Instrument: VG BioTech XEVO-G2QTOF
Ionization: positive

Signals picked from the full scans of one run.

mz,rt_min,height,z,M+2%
158.001,7.29,2.9e2,-,-
128.948,7.29,3.1e2,-,-
154.991,7.29,3.8e2,-,-
288.289,7.30,4.1e2,-,-
158.003,7.31,4.1e2,-,-
139.988,7.31,3.2e2,-,-
184.985,7.31,4.7e2,-,-
111.522,7.31,4.0e2,-,-
182.983,7.32,3.5e2,-,-
169.975,7.32,3.6e2,-,-
130.007,7.32,3.3e2,-,-
158.027,7.33,5.7e2,-,-
141.001,7.33,4.4e2,-,-
199.986,7.33,4.9e2,-,-
113.963,7.33,3.8e2,-,-
140.996,7.33,3.6e2,-,-
158.002,7.33,3.2e2,-,-
184.985,7.35,5.1e2,-,-
137.985,7.35,3.1e2,-,-
184.987,7.35,4.6e2,-,-
169.979,7.35,3.2e2,-,-
156.966,7.36,2.8e2,-,-
159.965,7.36,3.9e2,-,-
171.993,7.36,3.7e2,-,-
158.028,7.36,3.1e2,-,-
182.990,7.36,5.3e2,-,-
171.151,7.37,3.5e2,-,-
249.207,7.37,2.8e2,-,-
110.520,7.37,3.8e2,-,-
111.521,7.38,4.6e2,-,-
255.217,7.38,2.8e2,-,-
158.006,7.38,3.2e2,-,-
111.525,7.40,3.3e2,-,-
158.003,7.40,4.0e2,-,-
128.951,7.40,4.0e2,-,-
139.990,7.40,3.9e2,-,-
199.989,7.40,4.7e2,-,-
137.988,7.41,2.7e2,-,-
182.985,7.41,5.7e2,1,-
343.295,7.42,4.5e2,-,-
